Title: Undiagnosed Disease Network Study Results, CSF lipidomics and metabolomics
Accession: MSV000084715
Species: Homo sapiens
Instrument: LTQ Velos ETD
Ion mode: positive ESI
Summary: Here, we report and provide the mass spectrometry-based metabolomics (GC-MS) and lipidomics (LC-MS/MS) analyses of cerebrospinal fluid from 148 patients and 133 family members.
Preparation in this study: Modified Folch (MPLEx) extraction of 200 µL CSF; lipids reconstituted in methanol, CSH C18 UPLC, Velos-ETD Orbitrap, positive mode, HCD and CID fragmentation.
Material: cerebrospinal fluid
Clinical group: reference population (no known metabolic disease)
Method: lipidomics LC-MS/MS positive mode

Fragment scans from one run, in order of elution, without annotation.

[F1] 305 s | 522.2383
                mz  RelativeIntensity
-------------------------------------
           449.107                999
           466.179                127
           467.307                 43
           504.997                493

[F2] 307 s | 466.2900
                mz  RelativeIntensity
-------------------------------------
           104.079                152
           184.023                287
           448.264                999
           449.110                278

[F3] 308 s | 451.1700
                mz  RelativeIntensity
-------------------------------------
           165.031                152
           231.078                 75
           331.131                999
           339.040                111
           369.183                 78
           377.092                414
           387.194                426
           395.102                721
           433.154                419
           451.163                285

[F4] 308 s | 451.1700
                mz  RelativeIntensity
-------------------------------------
           387.138                498
           394.109                119
           395.078                999
           433.122                445

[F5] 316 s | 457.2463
                mz  RelativeIntensity
-------------------------------------
           156.138                440
           157.142                 70
           213.008                999
           250.985                 49
           331.086                 47
           401.031                 71

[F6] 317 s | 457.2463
                mz  RelativeIntensity
-------------------------------------
           156.173                563
           212.987                647
           251.024                146
           325.215                212
           397.127                411
           399.269                154
           401.012                498
           413.235                158
           439.268                999
           440.377                133

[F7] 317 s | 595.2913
                mz  RelativeIntensity
-------------------------------------
           213.055                 58
           409.111                 87
           425.113                311
           481.175                999
           501.127                 42
           539.227                 88

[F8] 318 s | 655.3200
                mz  RelativeIntensity
-------------------------------------
           313.121                101
           369.183                258
           487.129                 46
           543.192                589
           599.255                999
           655.317                550

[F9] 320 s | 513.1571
                mz  RelativeIntensity
-------------------------------------
           177.031                 43
           189.032                 44
           213.008                999
           245.094                 69
           401.032                125
           457.095                680
           513.158                 91

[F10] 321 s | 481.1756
                mz  RelativeIntensity
-------------------------------------
           165.031                 50
           181.026                135
           189.031                 71
           195.042                351
           245.094                158
           313.121                 71
           369.051                114
           369.183                 78
           425.114                999
           481.175                282

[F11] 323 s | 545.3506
                mz  RelativeIntensity
-------------------------------------
           345.281                272
           419.308                642
           420.788                409
           485.224                999
           487.241                303
           489.231                440
           501.283                267
           514.185                303
           527.288                357
           528.311                724

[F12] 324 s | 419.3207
                mz  RelativeIntensity
-------------------------------------
           133.084                 43
           162.111                222
           163.117                450
           190.084                 66
           191.090                893
           192.096                999
           209.123                638
           372.310                 44
           373.316                 70

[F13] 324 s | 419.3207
                mz  RelativeIntensity
-------------------------------------
           163.140                 52
           191.115                135
           192.128                122
           208.229                108
           209.132                999
           372.342                 73
           373.356                102
           400.360                176
           401.337                259

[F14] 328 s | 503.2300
                mz  RelativeIntensity
-------------------------------------
           217.099                209
           297.126                 11
           353.188                 78
           371.198                 18
           446.159                 17
           447.170                278
           503.232                999

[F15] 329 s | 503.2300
                mz  RelativeIntensity
-------------------------------------
           217.101                121
           353.180                 90
           447.194                999
           485.196                 56
           486.370                 43

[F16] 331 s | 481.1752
                mz  RelativeIntensity
-------------------------------------
           165.031                 53
           181.026                153
           189.031                 88
           195.042                302
           245.094                222
           313.121                 71
           369.051                121
           369.183                 63
           425.113                999
           481.175                268

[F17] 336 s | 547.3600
                mz  RelativeIntensity
-------------------------------------
           474.944                134
           487.285                771
           488.337                222
           489.224                146
           503.245                173
           528.681                189
           529.317                957
           530.288                999
           538.188                717
           538.916                359

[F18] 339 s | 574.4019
                mz  RelativeIntensity
-------------------------------------
           432.254                133
           471.253                118
           487.345                118
           488.383                185
           497.340                273
           514.181                123
           516.215                160
           539.336                144
           556.219                594
           557.237                999

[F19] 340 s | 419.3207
                mz  RelativeIntensity
-------------------------------------
           133.084                 47
           162.111                232
           163.117                460
           190.084                 68
           191.090                887
           192.096                999
           209.122                662
           372.309                 40
           373.316                 76

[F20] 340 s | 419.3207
                mz  RelativeIntensity
-------------------------------------
           163.138                 59
           191.094                137
           192.091                129
           208.182                104
           209.096                999
           372.305                 67
           373.295                 97
           400.278                176
           401.305                253

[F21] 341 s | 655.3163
                mz  RelativeIntensity
-------------------------------------
           181.027                 76
           283.110                 90
           313.121                251
           369.184                431
           487.129                110
           543.192                950
           599.255                999
           655.318                329

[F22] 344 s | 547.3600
                mz  RelativeIntensity
-------------------------------------
           475.023                 89
           487.249                139
           488.211                 43
           529.313                165
           530.415                154
           538.187                999
           538.958                233

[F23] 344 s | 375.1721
                mz  RelativeIntensity
-------------------------------------
           263.047                480
           319.110                999
           375.173                594

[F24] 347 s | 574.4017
                mz  RelativeIntensity
-------------------------------------
           487.233                107
           488.205                123
           497.181                138
           524.554                152
           529.118                127
           539.311                303
           555.564                168
           556.477                974
           557.457                999
           565.695                166

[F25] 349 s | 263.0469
                mz  RelativeIntensity
-------------------------------------
           109.012                 58
           175.225                 55
           189.192                 51
           193.189                 61
           203.217                 81
           205.087                 83
           217.183                194
           227.255                 78
           231.187                114
           245.175                999

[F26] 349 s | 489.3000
                mz  RelativeIntensity
-------------------------------------
           319.110                 59
           320.114                163
           321.117                145
           375.172                115
           376.176                659
           377.179                999
           429.260                 47
           432.238                 47
           433.241                175

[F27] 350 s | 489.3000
                mz  RelativeIntensity
-------------------------------------
           376.134                 92
           377.149                117
           431.424                 89
           432.291                522
           433.184                999

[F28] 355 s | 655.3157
                mz  RelativeIntensity
-------------------------------------
           181.026                 81
           283.110                 86
           313.121                248
           369.183                424
           487.129                114
           543.192                970
           599.255                999
           655.317                337

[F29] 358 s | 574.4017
                mz  RelativeIntensity
-------------------------------------
           466.958                162
           480.725                738
           481.459                999
           487.355                288
           488.324                513
           497.330                168
           539.228                314
           555.463                123
           556.457                400
           557.378                337

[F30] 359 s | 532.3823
                mz  RelativeIntensity
-------------------------------------
           431.176                243
           487.244                999
           515.305                565

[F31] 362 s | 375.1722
                mz  RelativeIntensity
-------------------------------------
           263.047                458
           319.110                999
           375.173                599

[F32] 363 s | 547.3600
                mz  RelativeIntensity
-------------------------------------
           339.277                 52
           417.237                 59
           472.965                 75
           487.269                999
           488.417                392
           491.158                 94
           529.257                855
           530.427                657
           538.026                 87
           538.837                 62

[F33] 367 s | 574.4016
                mz  RelativeIntensity
-------------------------------------
            90.111                327
           103.921                303
           133.086                999
           143.030                341
           177.111                404
           280.933                313
           331.907                275
           375.161                689
           463.803                281
           476.168                328

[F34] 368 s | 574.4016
                mz  RelativeIntensity
-------------------------------------
           472.878                 94
           481.158                999
           481.952                295
           497.267                127
           515.420                128
           519.272                 98
           539.383                179
           556.409                307
           557.378                478
           565.480                207

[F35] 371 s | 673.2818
                mz  RelativeIntensity
-------------------------------------
           198.993                 64
           331.086                166
           387.149                197
           505.095                230
           561.158                999
           617.220                678
           673.283                135

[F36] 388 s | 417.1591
                mz  RelativeIntensity
-------------------------------------
           159.047                 43
           165.041                 42
           215.115                196
           223.028                156
           228.981                177
           279.103                528
           305.020                236
           335.193                284
           361.092                999
           399.321                 60

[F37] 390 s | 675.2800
                mz  RelativeIntensity
-------------------------------------
           333.084                 62
           389.147                142
           507.092                127
           562.161                122
           563.156                829
           618.224                131
           619.219                999
           675.282                375

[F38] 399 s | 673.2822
                mz  RelativeIntensity
-------------------------------------
           198.993                 59
           331.087                170
           387.150                202
           505.095                227
           561.158                999
           617.220                692
           673.283                137

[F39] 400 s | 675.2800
                mz  RelativeIntensity
-------------------------------------
           200.989                 52
           333.084                141
           389.147                176
           506.100                 43
           507.092                213
           562.161                157
           563.156                999
           618.224                 99
           619.219                689
           675.282                132

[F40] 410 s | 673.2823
                mz  RelativeIntensity
-------------------------------------
           198.993                 64
           331.087                169
           387.150                205
           505.095                227
           561.158                999
           617.220                709
           673.283                139

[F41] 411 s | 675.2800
                mz  RelativeIntensity
-------------------------------------
           200.989                 53
           333.084                147
           389.147                174
           507.092                217
           562.161                109
           563.155                999
           618.224                 60
           619.218                709
           675.282                133

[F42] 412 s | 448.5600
                mz  RelativeIntensity
-------------------------------------
           129.040                310
           130.992                350
           148.073                 87
           192.095                 78
           209.097                214
           210.108                207
           274.983                 84
           348.723                 94
           430.516                616
           431.495                999

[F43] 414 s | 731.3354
                mz  RelativeIntensity
-------------------------------------
           671.392                 52
           673.376                999
           675.251                 53
           713.549                 64
           714.613                 53

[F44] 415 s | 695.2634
                mz  RelativeIntensity
-------------------------------------
           489.109                144
           639.220                999
           640.240                226

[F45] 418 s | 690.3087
                mz  RelativeIntensity
-------------------------------------
           505.316                134
           506.275                121
           605.247                 81
           613.435                411
           631.369                457
           647.421                145
           655.387                105
           671.495                 96
           672.468                670
           673.440                999

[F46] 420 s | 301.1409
                mz  RelativeIntensity
-------------------------------------
           213.066                 48
           240.277                 77
           241.174                 75
           245.172                 78
           255.219                125
           259.237                128
           273.252                125
           282.330                 57
           283.187                507
           301.143                999

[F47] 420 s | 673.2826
                mz  RelativeIntensity
-------------------------------------
           198.993                 58
           331.086                165
           387.149                195
           505.095                226
           561.158                999
           617.220                683
           673.283                139

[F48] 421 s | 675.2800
                mz  RelativeIntensity
-------------------------------------
           200.989                 58
           333.084                151
           389.147                185
           507.092                222
           562.161                103
           563.156                999
           618.223                 50
           619.218                660
           675.281                140

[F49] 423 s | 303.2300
                mz  RelativeIntensity
-------------------------------------
           135.138                 70
           195.112                248
           243.122                 83
           245.178                149
           257.239                160
           261.138                 50
           267.169                 70
           275.277                134
           285.154                999

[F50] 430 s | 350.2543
                mz  RelativeIntensity
-------------------------------------
           115.094                140
           133.104                 72
           143.089                163
           171.120                999
           218.157                 75
           350.254                 96

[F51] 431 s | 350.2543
                mz  RelativeIntensity
-------------------------------------
           143.065                 55
           144.076                 62
           171.060                999
           218.110                855
           332.199                 62

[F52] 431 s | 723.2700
                mz  RelativeIntensity
-------------------------------------
           245.094                155
           311.000                164
           367.063                999
           381.079                 84
           423.126                109
           437.141                616
           611.150                 97
           667.212                252
           723.274                187

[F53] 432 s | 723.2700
                mz  RelativeIntensity
-------------------------------------
           367.026                217
           423.116                 94
           437.116                217
           611.174                 42
           667.202                999
           705.472                167
           706.534                 80

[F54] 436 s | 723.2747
                mz  RelativeIntensity
-------------------------------------
           189.031                 61
           245.094                148
           311.000                309
           367.063                999
           381.078                100
           423.125                 57
           437.141                629
           611.149                 59
           667.212                103
           723.275                 53

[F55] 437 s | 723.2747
                mz  RelativeIntensity
-------------------------------------
           367.040                223
           423.070                 78
           437.146                192
           611.126                 52
           667.231                999

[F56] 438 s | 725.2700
                mz  RelativeIntensity
-------------------------------------
           245.094                175
           312.997                305
           367.063                167
           368.066                156
           369.060                999
           383.076                101
           437.141                 78
           438.145                116
           439.138                657
           669.210                104

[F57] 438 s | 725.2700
                mz  RelativeIntensity
-------------------------------------
           369.076                213
           425.134                 77
           439.168                188
           613.287                 44
           668.338                208
           669.268                999

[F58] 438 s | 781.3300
                mz  RelativeIntensity
-------------------------------------
           240.213                 62
           244.212                 64
           367.063                657
           423.128                126
           437.142                357
           590.287                 63
           611.148                 71
           667.213                372
           723.275                999
           781.326                 75

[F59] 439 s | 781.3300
                mz  RelativeIntensity
-------------------------------------
           721.470                 56
           723.329                999
           763.401                 77

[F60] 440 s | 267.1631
                mz  RelativeIntensity
-------------------------------------
           123.143                362
           183.154                178
           197.200                218
           203.225                173
           207.165                202
           209.194                216
           211.214                327
           221.181                223
           225.181                226
           249.150                999

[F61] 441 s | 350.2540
                mz  RelativeIntensity
-------------------------------------
           115.094                153
           133.104                 70
           135.084                 42
           143.089                152
           171.120                999
           218.157                 73
           350.254                 85

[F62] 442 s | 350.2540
                mz  RelativeIntensity
-------------------------------------
           143.043                 56
           144.139                 63
           171.082                999
           218.149                942
           332.166                 60
           333.225                 52

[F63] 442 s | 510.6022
                mz  RelativeIntensity
-------------------------------------
           133.084                 55
           134.091                 46
           162.111                 92
           163.117                501
           164.123                326
           191.090                405
           192.096                999
           193.102                363
           210.129                751

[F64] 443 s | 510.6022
                mz  RelativeIntensity
-------------------------------------
           163.099                135
           191.092                165
           192.073                383
           193.087                146
           210.096                999
           211.088                 67
           492.599                636

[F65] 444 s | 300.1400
                mz  RelativeIntensity
-------------------------------------
            90.120                 79
           240.131                 90
           241.007                 69
           242.248                 45
           254.264                999
           255.232                 71
           258.285                 61
           268.148                 66
           282.195                555
           283.099                648

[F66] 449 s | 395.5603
                mz  RelativeIntensity
-------------------------------------
            95.086                999

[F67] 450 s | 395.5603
                mz  RelativeIntensity
-------------------------------------
            95.059                999
            96.076                103

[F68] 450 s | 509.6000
                mz  RelativeIntensity
-------------------------------------
           133.084                 77
           162.111                304
           163.117                547
           164.123                215
           190.084                 92
           191.090                803
           192.096                999
           193.102                209
           209.123                445
           210.129                458

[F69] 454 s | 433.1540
                mz  RelativeIntensity
-------------------------------------
           215.120                 99
           223.064                103
           244.951                 99
           271.268                 81
           279.101                312
           321.051                318
           326.685                 71
           335.197                444
           377.052                999
           415.227                 83

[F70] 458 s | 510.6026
                mz  RelativeIntensity
-------------------------------------
           162.111                 74
           163.117                471
           164.122                377
           165.127                138
           191.090                369
           192.096                999
           193.101                633
           194.106                148
           210.129                574
           211.133                449

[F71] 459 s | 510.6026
                mz  RelativeIntensity
-------------------------------------
           163.122                153
           164.111                126
           191.092                174
           192.081                508
           193.084                413
           194.090                103
           210.122                933
           211.123                874
           493.574                999
           494.400                 64

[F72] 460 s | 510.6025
                mz  RelativeIntensity
-------------------------------------
           133.084                 54
           134.091                 40
           162.111                 90
           163.117                505
           164.123                337
           191.090                408
           192.096                999
           193.102                353
           210.129                735

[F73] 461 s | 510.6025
                mz  RelativeIntensity
-------------------------------------
           163.120                123
           191.058                165
           192.060                368
           193.074                136
           210.085                999
           211.063                 70
           464.533                353
           491.556                401
           492.540                630
           493.346                 72

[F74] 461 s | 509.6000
                mz  RelativeIntensity
-------------------------------------
           133.084                 80
           162.111                298
           163.117                584
           164.123                207
           190.084                 91
           191.090                804
           192.096                999
           193.102                226
           209.123                454
           210.129                475

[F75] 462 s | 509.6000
                mz  RelativeIntensity
-------------------------------------
           162.119                106
           163.090                115
           190.049                 56
           191.073                318
           192.060                425
           193.060                 90
           209.091                684
           210.087                767
           211.093                 42
           491.546                999

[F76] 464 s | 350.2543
                mz  RelativeIntensity
-------------------------------------
           115.094                139
           133.104                 72
           143.089                155
           171.120                999
           218.157                 74
           350.254                 85

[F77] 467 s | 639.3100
                mz  RelativeIntensity
-------------------------------------
           393.087                 53
           394.090                 84
           395.092                 71
           526.184                165
           527.187                313
           582.247                275
           583.250                999
           639.313                145

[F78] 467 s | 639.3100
                mz  RelativeIntensity
-------------------------------------
           581.672                178
           582.478                999
           583.261                862

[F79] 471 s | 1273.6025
                mz  RelativeIntensity
-------------------------------------
           393.087                 87
           525.182                321
           581.243                999
           637.307                287

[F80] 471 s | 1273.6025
                mz  RelativeIntensity
-------------------------------------
           525.141                121
           581.223                363
           637.287                999

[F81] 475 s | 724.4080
                mz  RelativeIntensity
-------------------------------------
           406.938                175
           581.621                169
           608.368                150
           637.471                506
           638.315                999
           675.439                593
           690.538                208
           706.826                432
           707.640                341
           719.684                181

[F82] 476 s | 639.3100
                mz  RelativeIntensity
-------------------------------------
           393.087                 52
           394.090                 80
           395.091                 76
           526.184                142
           527.186                301
           582.247                249
           583.250                999
           639.313                145

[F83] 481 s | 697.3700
                mz  RelativeIntensity
-------------------------------------
           626.042                 61
           637.334                999
           638.339                102
           659.425                130
           688.879                 69

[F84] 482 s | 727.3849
                mz  RelativeIntensity
-------------------------------------
           313.119                 43
           369.183                365
           557.208                190
           613.270                837
           614.274                 66
           669.333                999
           670.336                 96
           727.388                 67

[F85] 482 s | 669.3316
                mz  RelativeIntensity
-------------------------------------
           181.027                186
           245.094                 82
           283.110                124
           313.121                303
           369.184                999
           370.187                106
           557.208                533
           613.271                910
           614.275                160
           669.334                411

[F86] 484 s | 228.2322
                mz  RelativeIntensity
-------------------------------------
           109.126                 59
           129.095                 63
           151.137                105
           155.094                 63
           169.165                 51
           175.201                444
           182.165                102
           186.978                 48
           211.264                999

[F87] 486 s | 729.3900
                mz  RelativeIntensity
-------------------------------------
           369.184                 82
           370.187                103
           558.204                 48
           613.270                129
           614.273                447
           615.276                140
           669.329                145
           670.336                999
           671.338                634

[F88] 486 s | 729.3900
                mz  RelativeIntensity
-------------------------------------
           669.350                172
           670.330                999
           671.313                187

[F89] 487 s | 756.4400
                mz  RelativeIntensity
-------------------------------------
           133.086                 49
           369.187                 57
           525.159                 40
           613.269                461
           669.334                999
           756.443                156

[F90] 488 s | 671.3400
                mz  RelativeIntensity
-------------------------------------
           181.026                267
           313.121                263
           369.184                657
           370.187                936
           371.189                338
           558.211                579
           559.213                320
           614.274                999
           615.276                726
           671.339                400

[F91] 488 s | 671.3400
                mz  RelativeIntensity
-------------------------------------
           369.202                 41
           370.206                 57
           558.216                 61
           613.667                228
           614.334                999
           615.114                269

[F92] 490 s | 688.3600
                mz  RelativeIntensity
-------------------------------------
           133.085                377
           184.073                999
           196.127                224
           273.185                223
           497.305                179
           502.010                182
           509.580                185
           613.232                232
           615.266                211
           635.934                257

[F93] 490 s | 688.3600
                mz  RelativeIntensity
-------------------------------------
           670.576                 43
           671.403                999

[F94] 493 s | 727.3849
                mz  RelativeIntensity
-------------------------------------
           151.123                 61
           308.051                 58
           330.833                 76
           347.953                 59
           369.183                498
           531.460                 59
           557.207                241
           562.438                 63
           613.270                905
           669.333                999

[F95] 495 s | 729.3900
                mz  RelativeIntensity
-------------------------------------
           669.344                137
           670.341                999
           671.321                491

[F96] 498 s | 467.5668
                mz  RelativeIntensity
-------------------------------------
           120.089                183
           121.075                231
           167.084                999
           168.060                 41

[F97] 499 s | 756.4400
                mz  RelativeIntensity
-------------------------------------
           669.241                528
           695.428                 77
           696.371                120
           697.610                 70
           698.512                115
           699.528                 81
           700.414                118
           713.538                440
           739.271                999
           747.333                115

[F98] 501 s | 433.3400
                mz  RelativeIntensity
-------------------------------------
           133.108                320
           162.111                191
           163.117                614
           191.112                 97
           204.099                 58
           205.105                999
           206.112                913
           223.138                943
           372.309                 82
           373.316                311

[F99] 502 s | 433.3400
                mz  RelativeIntensity
-------------------------------------
           133.095                104
           205.095                127
           206.142                115
           223.116                999
           372.355                 54
           373.317                132
           400.369                212
           401.306                570
           414.440                128
           415.482                346

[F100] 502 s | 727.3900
                mz  RelativeIntensity
-------------------------------------
           239.031                 80
           299.191                 43
           369.182                 78
           371.125                140
           427.189                999
           613.269                300
           615.213                156
           669.333                764
           671.276                435
